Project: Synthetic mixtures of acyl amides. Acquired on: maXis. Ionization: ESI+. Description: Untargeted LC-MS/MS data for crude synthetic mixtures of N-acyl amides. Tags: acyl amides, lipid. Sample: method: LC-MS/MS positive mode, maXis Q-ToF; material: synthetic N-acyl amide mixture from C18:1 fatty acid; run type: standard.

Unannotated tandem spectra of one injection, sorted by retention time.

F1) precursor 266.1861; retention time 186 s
```text
(266.1882, 230)
(113.0907, 51)
(112.0854, 445)
(109.1036, 94)
(95.0604, 1000)
```

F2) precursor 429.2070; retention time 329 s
```text
(429.2101, 169)
(288.1328, 57)
(287.1372, 146)
(286.1348, 675)
(181.0761, 55)
(145.0837, 160)
(144.0804, 1000)
(143.0715, 66)
```

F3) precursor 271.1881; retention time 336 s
```text
(271.1877, 1000)
(256.2632, 113)
(230.2513, 54)
(106.0858, 128)
(88.0757, 122)
```

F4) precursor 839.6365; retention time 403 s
```text
(440.3704, 71)
(439.3656, 188)
(422.3258, 39)
(421.3260, 254)
(420.3223, 1000)
(402.3122, 38)
(156.0755, 250)
(110.0700, 133)
```

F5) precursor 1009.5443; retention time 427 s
```text
(508.2692, 43)
(507.2816, 121)
(506.2814, 268)
(505.2768, 1000)
(459.2685, 31)
(388.2706, 35)
(387.2708, 50)
(386.2753, 123)
(385.2645, 45)
(384.2534, 156)
(263.2419, 35)
(243.0231, 48)
(241.0301, 338)
(177.9987, 41)
(154.0015, 46)
(151.9842, 36)
(122.0261, 77)
```

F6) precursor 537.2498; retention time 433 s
```text
(537.2487, 70)
(386.2683, 73)
(384.2591, 79)
(323.1606, 35)
(295.1160, 39)
(275.0045, 78)
(274.0061, 110)
(273.0034, 807)
(265.2529, 145)
(209.9731, 111)
(185.9686, 64)
(163.1509, 41)
(153.9992, 246)
(151.9827, 506)
(139.1132, 38)
(135.1161, 69)
(126.0658, 39)
(123.1167, 44)
(123.0295, 65)
(122.0267, 1000)
(121.0999, 55)
(107.0841, 44)
(105.9787, 106)
(105.0003, 35)
(95.0832, 47)
(93.0656, 46)
```

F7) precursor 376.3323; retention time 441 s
```text
(376.3348, 452)
(359.2503, 41)
(112.0868, 864)
(99.0430, 55)
(97.0658, 69)
(95.0592, 1000)
(83.0609, 83)
```

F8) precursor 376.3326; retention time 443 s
```text
(376.3355, 500)
(358.3297, 69)
(112.0869, 741)
(95.0597, 1000)
```

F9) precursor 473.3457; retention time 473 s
```text
(473.3446, 1000)
(438.2917, 103)
(410.2590, 53)
(251.1265, 42)
```

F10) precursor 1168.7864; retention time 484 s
```text
(392.2707, 43)
(391.2705, 226)
(390.2677, 1000)
(265.2529, 67)
(126.0217, 403)
```

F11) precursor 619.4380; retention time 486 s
```text
(619.4397, 1000)
(602.0204, 6)
(558.0251, 39)
(541.0126, 16)
(540.0049, 101)
(477.9917, 51)
(475.9936, 27)
(455.9889, 16)
(435.2344, 6)
(434.2303, 8)
(415.9715, 10)
(413.9772, 16)
(393.9691, 20)
(351.9605, 17)
(349.9623, 9)
(331.9541, 7)
(267.1222, 7)
(249.1451, 7)
(248.9789, 9)
(246.9275, 6)
```

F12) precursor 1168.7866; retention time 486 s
```text
(392.2683, 59)
(391.2701, 254)
(390.2670, 1000)
(265.2536, 82)
(126.0214, 348)
```

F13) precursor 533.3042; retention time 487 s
```text
(531.3876, 920)
(271.0583, 65)
(270.0611, 104)
(269.0591, 1000)
(253.0355, 32)
(252.0329, 260)
(234.0225, 34)
(224.0569, 70)
(223.0538, 465)
(210.0234, 66)
(206.0276, 179)
(195.0342, 40)
```

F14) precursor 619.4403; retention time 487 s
```text
(619.4397, 1000)
(558.0204, 27)
(541.0109, 8)
(540.0016, 108)
(477.9906, 37)
(476.0028, 22)
(457.9781, 8)
(455.9876, 21)
(434.2386, 8)
(415.9726, 14)
(413.9805, 10)
(411.9812, 6)
(403.2061, 6)
(393.9714, 17)
(373.9625, 7)
(353.9543, 7)
(331.9541, 11)
(311.9469, 5)
(295.1514, 6)
(291.9381, 5)
(287.9500, 6)
(279.1626, 5)
(277.1435, 7)
(126.0229, 6)
(115.0743, 6)
(101.0594, 6)
```

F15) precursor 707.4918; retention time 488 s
```text
(707.4892, 1000)
(705.4397, 36)
(705.3788, 33)
(440.2932, 39)
(434.2319, 43)
(422.2747, 30)
(406.2877, 65)
(393.1554, 34)
(391.2140, 33)
(381.1510, 32)
(329.1583, 31)
(325.1230, 53)
(323.1475, 103)
(321.1261, 47)
(283.1242, 31)
(265.1455, 33)
(237.1146, 46)
(223.0930, 34)
(209.0759, 31)
(179.0848, 30)
(120.0658, 86)
```

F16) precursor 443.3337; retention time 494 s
```text
(443.3347, 1000)
(384.2534, 37)
(188.0691, 131)
(182.0807, 460)
(166.0582, 51)
(165.0544, 840)
(159.0903, 43)
(147.0440, 131)
(146.0591, 50)
(137.0766, 44)
(136.0752, 999)
(135.1167, 38)
(123.0432, 145)
(119.0479, 93)
(95.0858, 36)
(91.0533, 34)
```

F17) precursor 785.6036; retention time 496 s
```text
(447.3298, 76)
(446.3264, 252)
(400.3207, 42)
(183.0842, 105)
(182.0807, 1000)
(165.0542, 211)
(137.0783, 32)
(136.0752, 366)
```

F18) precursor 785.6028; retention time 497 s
```text
(447.3296, 59)
(446.3262, 201)
(400.3208, 37)
(183.0839, 105)
(182.0808, 1000)
(165.0541, 223)
(137.0786, 38)
(136.0751, 382)
```

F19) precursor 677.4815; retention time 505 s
```text
(677.4805, 1000)
(376.2859, 16)
(329.1641, 22)
(327.1378, 17)
(323.1460, 44)
(321.2406, 19)
(321.1774, 19)
(311.1504, 19)
(237.1094, 18)
(209.0766, 17)
(167.1042, 22)
(137.0586, 22)
(123.0439, 21)
```

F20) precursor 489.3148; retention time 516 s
```text
(489.3185, 40)
(487.3610, 135)
(226.0723, 33)
(225.0696, 382)
(210.0388, 43)
(209.0450, 116)
(208.0427, 1000)
(166.0328, 79)
(149.0048, 121)
(146.0597, 34)
```

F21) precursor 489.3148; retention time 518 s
```text
(489.3152, 36)
(227.0662, 38)
(226.0718, 115)
(225.0690, 795)
(210.0406, 35)
(209.0453, 110)
(208.0424, 1000)
(180.0478, 32)
(166.0319, 45)
(149.0049, 68)
```

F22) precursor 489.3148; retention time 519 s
```text
(489.3144, 31)
(227.0662, 35)
(226.0722, 107)
(225.0692, 782)
(210.0395, 47)
(209.0451, 121)
(208.0425, 1000)
(180.0475, 35)
(166.0325, 57)
(149.0051, 69)
```

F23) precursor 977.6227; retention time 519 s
```text
(491.3176, 102)
(490.3176, 293)
(489.3145, 1000)
(226.0720, 91)
(225.0690, 696)
(208.0429, 185)
```

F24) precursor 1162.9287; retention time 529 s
```text
(405.3175, 160)
(404.3139, 868)
(403.3015, 226)
(402.2979, 1000)
```

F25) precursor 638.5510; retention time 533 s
```text
(638.5513, 1000)
(635.4556, 27)
(389.3258, 124)
(388.3218, 495)
(337.1661, 27)
(337.1277, 24)
(281.1376, 27)
(209.0798, 30)
(197.0824, 23)
(195.0990, 29)
(181.0867, 26)
(165.0530, 30)
(138.0905, 130)
(122.0662, 34)
(121.0642, 754)
(93.0696, 28)
```

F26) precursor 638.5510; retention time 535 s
```text
(638.5494, 1000)
(475.3046, 38)
(452.3127, 31)
(390.3261, 43)
(389.3258, 163)
(388.3208, 562)
(297.1352, 32)
(281.1360, 32)
(251.2406, 31)
(237.1077, 36)
(193.0840, 43)
(181.0834, 47)
(164.0706, 33)
(138.0916, 137)
(122.0687, 65)
(121.0642, 960)
```

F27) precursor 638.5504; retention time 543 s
```text
(638.5512, 1000)
(389.3235, 123)
(388.3211, 515)
(138.0909, 136)
(122.0680, 87)
(121.0639, 948)
(93.0692, 35)
```

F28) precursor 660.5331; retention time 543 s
```text
(660.5328, 1000)
(657.4498, 13)
(599.4697, 11)
(491.4149, 10)
(457.2401, 10)
(401.2225, 10)
(385.1806, 18)
(371.1704, 12)
(349.1993, 10)
(335.1541, 12)
(327.1597, 14)
(313.1720, 9)
(296.1525, 13)
(283.1195, 11)
(249.1434, 10)
(249.1076, 12)
(241.0310, 10)
(237.1094, 20)
(223.0197, 12)
(209.0781, 22)
(197.0785, 15)
(179.0683, 14)
(153.0883, 10)
(139.0728, 10)
(137.0561, 18)
(123.0413, 40)
(122.0261, 14)
```

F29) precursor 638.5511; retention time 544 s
```text
(638.5511, 1000)
(389.3258, 170)
(388.3213, 505)
(138.0910, 134)
(122.0674, 91)
(121.0644, 990)
```

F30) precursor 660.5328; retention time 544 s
```text
(660.5327, 1000)
(657.4398, 8)
(657.3860, 6)
(369.1484, 7)
(341.1561, 8)
(339.1380, 6)
(337.1634, 7)
(295.0912, 6)
(279.1584, 6)
(267.1193, 6)
(209.0765, 14)
(197.0784, 7)
(196.1025, 6)
(181.0838, 11)
(123.0400, 15)
(122.0265, 12)
```

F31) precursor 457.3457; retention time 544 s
```text
(457.3518, 1000)
(209.0818, 56)
(188.0692, 92)
(183.0616, 53)
(181.0813, 86)
(159.0909, 44)
(158.0585, 63)
(148.0766, 143)
(137.0584, 110)
(136.0731, 45)
(135.0810, 53)
(130.0636, 113)
(123.0409, 94)
```

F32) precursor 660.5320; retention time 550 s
```text
(660.5327, 1000)
(658.5337, 6)
(341.1578, 7)
(279.1185, 5)
(197.0791, 10)
(191.0687, 6)
(123.0421, 13)
```

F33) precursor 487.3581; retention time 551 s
```text
(487.3623, 1000)
(485.3695, 56)
(431.3514, 23)
(222.1289, 31)
(221.1278, 81)
(206.0812, 23)
(205.1062, 53)
(204.1035, 239)
(181.0840, 25)
(146.0582, 66)
(123.0408, 51)
(113.0209, 23)
(101.0569, 31)
```

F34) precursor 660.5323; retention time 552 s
```text
(660.5319, 1000)
(351.1864, 6)
(209.0769, 9)
(123.0405, 10)
```

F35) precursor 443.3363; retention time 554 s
```text
(443.3330, 1000)
(441.3536, 41)
(441.3134, 33)
(255.1209, 32)
(253.1030, 35)
(197.0767, 31)
(195.0987, 44)
(183.0639, 20)
(165.0503, 25)
(160.0736, 48)
(159.0934, 45)
(144.0804, 79)
(123.0411, 54)
(121.0625, 24)
```

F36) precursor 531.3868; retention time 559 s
```text
(531.3869, 1000)
(529.4213, 88)
(529.3734, 34)
(529.3054, 22)
(529.2695, 24)
(473.3967, 49)
(419.1887, 22)
(414.3414, 27)
(329.1599, 20)
(271.1127, 27)
(269.1358, 28)
(209.0785, 30)
(195.1041, 26)
(193.0838, 39)
(150.0928, 24)
(137.0572, 29)
(130.0638, 155)
(123.0411, 34)
(121.0635, 32)
```

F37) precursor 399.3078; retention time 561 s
```text
(399.3066, 1000)
(255.1190, 41)
(237.1115, 40)
(209.0776, 79)
(195.0993, 53)
(123.0413, 107)
(121.0652, 176)
(97.0671, 43)
```

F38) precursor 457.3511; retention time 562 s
```text
(457.3500, 1000)
(455.3361, 62)
(269.1346, 46)
(255.1172, 40)
(253.1062, 51)
(251.1255, 33)
(251.0909, 48)
(237.1081, 43)
(223.0932, 44)
(197.0838, 35)
(193.0870, 46)
(165.0507, 76)
(164.0835, 39)
(123.0805, 40)
(123.0420, 86)
```

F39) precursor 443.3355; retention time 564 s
```text
(443.3346, 1000)
(441.2437, 22)
(307.1485, 18)
(295.1612, 22)
(261.1262, 34)
(255.1214, 34)
(237.1107, 53)
(206.0878, 18)
(197.0779, 41)
(183.0993, 23)
(181.0851, 45)
(165.0550, 31)
(138.0628, 18)
(137.0568, 38)
(136.0761, 28)
(123.0421, 39)
```

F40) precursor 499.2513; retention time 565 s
```text
(499.2497, 375)
(497.2727, 565)
(445.3691, 295)
(415.4038, 330)
(335.1803, 270)
(325.1636, 286)
(325.1218, 298)
(295.1490, 546)
(255.1195, 524)
(253.1005, 270)
(251.1243, 263)
(251.0889, 384)
(249.1103, 257)
(237.1112, 597)
(223.0959, 340)
(219.1012, 340)
(211.0946, 508)
(197.0794, 451)
(195.1018, 333)
(191.0692, 451)
(183.0662, 321)
(181.0846, 854)
(163.0723, 295)
(137.0580, 400)
(124.0471, 327)
(123.0426, 1000)
(121.0608, 397)
(107.0844, 257)
```

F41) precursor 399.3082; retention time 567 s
```text
(399.3086, 1000)
(251.1268, 47)
(209.0774, 34)
(207.0986, 36)
(193.0854, 47)
(165.0928, 37)
(138.0897, 33)
(137.0633, 34)
(123.0409, 80)
(122.0721, 37)
(121.0644, 200)
(109.1026, 64)
(95.0844, 33)
```

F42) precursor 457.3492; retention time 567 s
```text
(457.3501, 1000)
(455.3354, 81)
(269.1393, 48)
(255.1203, 61)
(253.1035, 38)
(213.1263, 37)
(209.0793, 75)
(193.0846, 38)
(181.0844, 77)
(179.0659, 30)
(137.0552, 42)
(123.0411, 98)
(109.1007, 40)
```

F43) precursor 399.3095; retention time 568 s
```text
(399.3072, 1000)
(397.2202, 51)
(397.1818, 58)
(267.1216, 42)
(209.0774, 121)
(197.0801, 46)
(181.0882, 57)
(138.0981, 51)
(137.0553, 43)
(123.0401, 68)
(121.0643, 194)
```

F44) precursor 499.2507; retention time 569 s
```text
(497.2705, 528)
(497.2337, 434)
(369.1962, 373)
(323.1463, 515)
(309.1277, 446)
(295.1498, 609)
(293.1353, 361)
(267.1219, 361)
(255.1207, 588)
(253.1451, 403)
(253.1032, 446)
(251.1223, 468)
(238.1147, 361)
(237.1131, 871)
(235.1317, 652)
(223.0977, 523)
(221.1264, 378)
(209.0751, 597)
(207.1025, 386)
(197.0832, 408)
(195.0985, 910)
(181.0833, 1000)
(179.0694, 438)
(177.0843, 464)
(139.0745, 464)
(137.0594, 541)
(123.0417, 798)
(121.0641, 481)
```

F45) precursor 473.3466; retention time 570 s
```text
(473.3470, 1000)
(471.3492, 41)
(211.0916, 39)
(209.0765, 44)
(195.0984, 33)
(193.0791, 74)
(181.0824, 82)
(179.0665, 60)
(165.0527, 32)
(137.0571, 35)
(123.0417, 83)
(121.0652, 50)
```

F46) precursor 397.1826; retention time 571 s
```text
(337.1566, 295)
(267.1222, 353)
(237.1057, 586)
(223.0926, 299)
(219.0993, 318)
(209.0770, 552)
(207.1000, 460)
(181.0840, 513)
(179.0657, 364)
(137.0576, 398)
(132.0996, 460)
(123.0415, 1000)
```

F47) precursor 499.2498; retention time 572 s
```text
(497.3149, 179)
(311.1469, 288)
(309.1684, 237)
(307.1530, 173)
(297.1319, 190)
(295.1528, 208)
(281.1367, 159)
(253.1422, 159)
(253.1043, 206)
(249.1075, 148)
(239.0857, 223)
(237.1125, 449)
(236.1309, 153)
(235.1276, 182)
(221.0775, 192)
(220.0819, 159)
(207.0943, 197)
(197.0790, 274)
(195.0979, 467)
(181.0821, 451)
(177.1161, 193)
(177.0928, 148)
(169.0454, 232)
(165.0510, 215)
(149.0942, 144)
(137.0555, 151)
(123.0406, 1000)
(121.0609, 217)
```

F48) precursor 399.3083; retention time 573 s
```text
(399.3076, 1000)
(267.1201, 42)
(237.1095, 36)
(213.1124, 34)
(211.0862, 46)
(209.0800, 56)
(193.0821, 49)
(137.0606, 46)
(132.0988, 42)
(123.0420, 159)
(121.0638, 179)
```

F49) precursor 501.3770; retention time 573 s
```text
(501.3766, 1000)
(499.3740, 37)
(295.1378, 26)
(255.1190, 26)
(251.0901, 21)
(237.1106, 55)
(211.0946, 23)
(209.0833, 26)
(197.0795, 55)
(188.0726, 29)
(181.0822, 38)
(159.0917, 24)
(151.0369, 22)
(137.0561, 41)
(123.1150, 22)
(123.0413, 42)
(121.0617, 22)
```

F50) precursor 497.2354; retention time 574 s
```text
(497.2330, 197)
(495.2558, 307)
(311.1502, 160)
(309.1321, 151)
(293.1385, 190)
(283.1204, 167)
(281.1426, 178)
(267.1248, 355)
(255.1211, 164)
(239.0940, 162)
(237.1070, 344)
(235.1259, 208)
(223.0919, 271)
(221.1117, 186)
(219.1362, 186)
(209.1125, 141)
(209.0791, 355)
(197.0795, 281)
(193.0831, 353)
(188.0705, 208)
(181.0836, 413)
(179.0685, 229)
(163.0732, 232)
(159.0935, 208)
(153.0879, 151)
(123.0412, 1000)
(121.0612, 303)
(109.1010, 152)
```

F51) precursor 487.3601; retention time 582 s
```text
(487.3604, 1000)
(485.3974, 15)
(485.3428, 28)
(485.3158, 16)
(431.3423, 22)
(415.2083, 14)
(253.1073, 15)
(223.0975, 17)
(209.0798, 32)
(197.0782, 15)
(179.1050, 21)
(137.0606, 24)
(123.0412, 42)
```
